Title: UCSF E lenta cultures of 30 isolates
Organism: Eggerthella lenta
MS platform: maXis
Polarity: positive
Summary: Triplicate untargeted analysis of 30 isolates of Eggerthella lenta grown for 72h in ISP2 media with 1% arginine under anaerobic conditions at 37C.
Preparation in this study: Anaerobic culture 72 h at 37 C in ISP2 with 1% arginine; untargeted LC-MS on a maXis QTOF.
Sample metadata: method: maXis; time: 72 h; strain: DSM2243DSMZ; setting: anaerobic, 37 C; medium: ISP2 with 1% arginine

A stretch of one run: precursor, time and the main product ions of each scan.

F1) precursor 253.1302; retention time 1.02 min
80.0478:0.11
84.0812:0.39
86.0956:0.20
94.0654:0.08
97.0749:0.08
110.0703:0.10
116.0689:0.07
120.0809:0.31
122.0959:0.14
129.1023:0.12
130.0645:0.08
136.0748:0.11
165.1025:0.09
166.0851:0.18
195.1104:0.08
235.1220:0.13
236.1069:0.13
253.1322:1.00

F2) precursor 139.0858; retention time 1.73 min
81.9441:0.06
94.0623:0.04
96.0431:0.05
97.0247:0.11
98.9749:0.06
104.0515:0.04
108.0654:0.04
109.0486:0.04
110.0639:0.04
112.0402:0.04
114.0877:0.05
116.0031:0.04
120.0438:0.04
121.0755:0.13
122.0795:0.04
123.0782:0.06
124.0358:0.04
139.0869:1.00

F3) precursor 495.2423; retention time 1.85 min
256.1073:0.13
259.1161:1.00
260.1189:0.13

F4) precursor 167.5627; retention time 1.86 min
79.0561:0.14
84.9598:1.00
98.9767:0.65
109.0632:0.21
111.0843:0.13
123.0729:0.12
123.0896:0.12
138.0489:0.12
139.1071:0.13
145.0504:0.14
147.0538:0.16
149.0443:0.33
151.0244:0.16
151.1013:0.12
156.0541:0.39
158.9980:0.38
161.0945:0.14
165.0603:0.16

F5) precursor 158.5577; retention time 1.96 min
75.0249:0.06
82.0380:0.08
86.0534:0.07
90.9783:0.06
95.0064:0.07
98.9751:1.00
101.0565:0.07
106.0344:0.08
110.0102:0.08
116.9855:0.19
118.0746:0.07
128.9574:0.09
130.0639:0.08
133.0741:0.06
139.0078:0.06
141.0914:0.06
152.9832:0.07
156.0538:0.17

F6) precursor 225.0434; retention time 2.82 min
107.0832:0.02
110.0721:0.03
133.0135:0.06
151.0256:0.03
162.9685:0.04
164.9857:0.04
180.9819:0.03
183.1168:0.03
189.0211:0.03
191.0025:0.24
192.9838:0.07
207.0327:0.52
208.0350:0.12
209.0128:0.14
210.0110:0.08
211.0026:0.03
213.1132:0.02
225.0437:1.00

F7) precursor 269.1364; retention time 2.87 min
86.0957:0.03
123.0936:0.04
132.0661:0.03
135.0910:0.03
136.0620:0.04
169.0727:0.04
179.1492:0.04
186.0403:0.03
191.1577:0.04
193.0872:0.03
213.1257:0.03
221.1707:0.03
225.1069:0.03
226.0881:0.03
227.0423:0.03
233.1673:0.04
265.1351:0.03
269.1367:1.00

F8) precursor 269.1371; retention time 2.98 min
112.0869:0.05
120.0787:0.05
121.0741:0.04
125.1079:0.04
129.1031:0.04
130.0670:0.05
136.0656:0.08
150.9709:0.04
153.9971:0.06
155.0411:0.04
155.0949:0.04
167.0228:0.04
187.0259:0.04
211.0635:0.05
211.1327:0.04
235.0892:0.04
247.1006:0.04
269.1371:1.00

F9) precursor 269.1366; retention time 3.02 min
86.0936:0.05
109.0999:0.05
112.0848:0.05
120.0851:0.11
121.0640:0.05
125.0952:0.05
130.0656:0.07
135.0790:0.07
136.0622:0.13
136.1094:0.05
137.0248:0.05
143.1028:0.05
153.0968:0.05
177.0344:0.06
180.1152:0.05
250.1335:0.06
262.1896:0.05
269.1366:1.00

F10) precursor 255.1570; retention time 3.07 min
97.0644:0.07
101.0603:0.06
105.0684:0.06
111.0622:0.08
123.0782:0.05
143.0688:0.07
148.9927:0.06
176.0826:0.06
180.0855:0.06
180.1499:0.06
183.0703:0.10
195.1215:0.12
196.0596:0.06
224.9899:0.06
233.0072:0.06
237.1424:0.10
251.0543:0.06
255.1555:1.00

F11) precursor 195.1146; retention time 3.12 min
75.0302:0.02
83.0824:0.02
121.0996:0.02
123.0797:0.03
125.0373:0.02
132.0511:0.03
135.0453:0.03
135.0915:0.03
136.0529:0.02
137.1023:0.03
139.0525:0.02
139.0806:0.02
144.0784:0.02
172.0610:0.02
176.0784:0.02
177.1013:0.02
182.0828:0.02
195.1149:1.00

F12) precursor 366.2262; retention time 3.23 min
115.0745:0.23
125.0570:0.17
136.0459:0.22
151.9743:0.17
173.1238:0.19
188.0741:0.18
188.9206:0.18
197.0497:0.21
197.1046:0.16
207.1027:0.16
223.1010:0.18
225.1673:0.17
252.1089:0.33
307.1473:0.23
352.1079:0.18
361.8163:0.17
364.1326:0.32
366.2280:1.00

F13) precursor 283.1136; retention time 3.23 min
92.0550:0.17
110.0747:0.15
112.9725:0.14
119.0565:0.14
120.0812:1.00
129.0434:0.14
131.0484:0.15
135.0148:0.17
152.0577:0.15
166.0881:0.46
172.9909:0.19
178.9661:0.15
224.1058:0.15
238.1019:0.15
239.0448:0.14
266.1733:0.18
266.8112:0.17
283.1149:0.32

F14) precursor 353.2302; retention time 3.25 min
79.0535:0.02
101.0603:0.04
111.0038:0.02
120.0794:0.02
146.1020:0.02
177.0331:0.02
179.1048:0.02
180.0727:0.02
195.1368:0.02
207.0909:0.02
235.1293:0.04
264.1105:0.02
287.1024:0.02
309.1001:0.02
312.1259:0.02
326.1113:0.02
351.2113:0.10
353.2308:1.00

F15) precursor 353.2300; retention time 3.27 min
94.0404:0.09
97.0629:0.08
124.0766:0.09
127.9818:0.11
132.0844:0.09
139.0052:0.14
147.1039:0.09
160.0407:0.08
166.0852:0.08
167.1165:0.08
211.0927:0.12
227.0841:0.10
237.1082:0.11
280.0972:0.08
287.1561:0.09
351.1772:0.10
351.2313:0.28
353.2285:1.00

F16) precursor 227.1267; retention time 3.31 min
86.0610:0.19
109.0642:0.21
109.1018:0.23
111.0439:0.34
117.0213:0.20
130.9837:0.21
132.1005:0.22
143.0834:0.20
148.9097:0.21
151.0803:0.22
153.1274:0.20
157.0529:0.27
169.1245:0.23
176.0544:0.19
177.0905:0.23
180.1399:0.30
212.1019:0.27
227.1279:1.00

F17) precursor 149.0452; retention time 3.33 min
91.0597:0.08
104.0516:0.04
115.0026:0.08
117.0370:0.06
120.0363:0.04
120.0797:0.05
133.0132:0.70
135.0089:0.03
149.0464:1.00

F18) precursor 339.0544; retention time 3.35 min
84.0428:0.07
84.0796:0.10
110.0711:0.09
121.0630:0.10
137.0600:0.08
162.0904:0.06
163.0702:0.08
176.9855:0.06
177.1743:0.06
183.0664:0.07
187.0161:0.08
188.0135:0.06
207.0726:0.06
294.1812:0.06
337.1574:0.11
337.1956:0.08
337.2363:0.07
339.0571:1.00

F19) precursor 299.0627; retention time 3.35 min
83.0489:0.03
91.0535:0.02
188.0666:0.02
191.0043:0.06
194.9973:0.04
207.0380:0.03
210.9928:0.03
225.0409:0.03
248.9912:0.15
265.0200:0.08
266.9996:0.09
281.0515:0.38
282.0526:0.11
283.0274:0.08
283.0492:0.05
285.0194:0.02
297.1950:0.03
299.0644:1.00

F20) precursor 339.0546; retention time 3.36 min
95.0486:0.14
105.0700:0.12
124.0615:0.12
156.1016:0.12
157.0116:0.12
161.0964:0.15
178.1014:0.12
185.0959:0.12
219.0775:0.15
220.0927:0.14
269.1352:0.15
301.1833:0.13
319.2137:0.12
321.1695:0.16
337.1045:0.14
337.1573:0.24
337.2306:0.19
339.0572:1.00

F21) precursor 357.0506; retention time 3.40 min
75.0450:0.20
91.0571:0.56
114.9507:0.22
130.0633:0.19
151.0568:0.21
152.0641:0.29
192.9784:0.35
228.1297:0.19
240.0723:0.20
267.0082:0.31
285.0594:0.18
312.9513:0.28
324.9867:0.39
325.9859:0.22
339.2444:0.18
341.0166:1.00
342.0240:0.26
355.2322:0.27

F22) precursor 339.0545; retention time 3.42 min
84.9614:0.03
110.0716:0.05
126.0427:0.03
143.0948:0.02
174.0851:0.02
180.0829:0.02
183.0920:0.03
188.0107:0.03
209.0888:0.03
223.0321:0.03
225.1530:0.03
230.0934:0.02
264.9890:0.03
284.0528:0.03
292.1399:0.02
328.0513:0.02
337.1070:0.03
339.0555:1.00

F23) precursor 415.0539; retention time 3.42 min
97.0640:0.07
109.0965:0.03
123.0480:0.03
126.0569:0.03
146.0984:0.03
179.1150:0.03
193.0863:0.04
193.1329:0.03
207.1035:0.05
211.1289:0.03
228.9896:0.03
253.1488:0.04
257.0532:0.04
258.0558:0.03
338.9848:0.05
342.6773:0.03
371.0014:0.03
415.0550:1.00

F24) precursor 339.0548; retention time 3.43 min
97.0852:0.04
109.1003:0.04
120.0794:0.05
123.0408:0.04
133.0950:0.04
171.1149:0.04
181.0749:0.03
200.9726:0.03
203.1015:0.03
207.0646:0.03
209.0790:0.06
212.0165:0.03
245.1547:0.04
261.0207:0.03
277.1402:0.04
315.0590:0.04
337.1082:0.04
339.0543:1.00

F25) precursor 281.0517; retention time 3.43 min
95.0842:0.17
175.0070:0.16
175.9777:0.15
176.9867:0.19
190.9991:0.32
194.0540:0.17
205.0149:0.25
207.0316:0.63
209.0102:0.15
210.9936:0.16
225.0414:0.24
248.9901:0.94
265.0179:0.88
266.0227:0.19
266.9990:0.49
279.1236:0.18
279.1521:0.17
281.0524:1.00

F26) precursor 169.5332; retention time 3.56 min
75.0278:0.06
88.9683:0.06
95.0812:0.05
107.0877:0.10
109.0653:0.30
111.0395:0.09
111.0829:0.07
114.9509:0.10
129.9342:0.12
135.0095:0.08
140.0163:0.29
141.1061:0.10
149.0216:0.34
150.0086:0.09
158.0243:1.00
158.1441:0.09
167.0300:0.67
168.0274:0.08

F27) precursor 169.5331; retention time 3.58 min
75.0265:0.09
81.0340:0.04
81.0703:0.03
82.0752:0.03
113.1006:0.03
114.9517:0.06
123.1140:0.06
124.0445:0.04
140.0161:0.18
141.0041:0.04
148.9977:0.03
149.0206:0.19
150.0165:0.05
151.0240:0.04
158.0250:1.00
159.0242:0.17
160.0182:0.06
167.0304:0.50

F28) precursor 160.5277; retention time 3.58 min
75.0056:0.03
75.0264:0.20
93.0378:0.04
114.9519:0.18
117.9487:0.03
130.9826:0.03
132.9617:0.08
133.0148:0.04
140.0129:0.11
141.0117:0.03
149.0179:0.23
149.0467:0.06
150.0232:0.05
151.0245:0.03
158.0260:1.00
159.0193:0.08

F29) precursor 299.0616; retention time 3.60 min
178.9633:0.15
191.0002:0.11
192.9819:0.11
222.9349:0.08
225.0416:0.13
240.9450:0.09
250.9700:0.37
253.0235:0.10
266.9994:0.45
267.9993:0.14
268.9801:0.43
269.9804:0.15
281.0514:0.21
285.0120:1.00
286.0099:0.22
287.0118:0.10
289.0403:0.09
299.0584:0.23

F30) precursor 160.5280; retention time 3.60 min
75.0253:0.14
91.0527:0.04
93.0413:0.04
114.9514:0.20
115.9517:0.06
115.9801:0.04
123.9818:0.04
132.9659:0.09
133.0107:0.06
140.0130:0.28
141.0015:0.05
144.9094:0.05
149.0195:0.17
149.0444:0.11
150.0147:0.05
151.0238:0.09
158.0248:1.00
158.9252:0.04
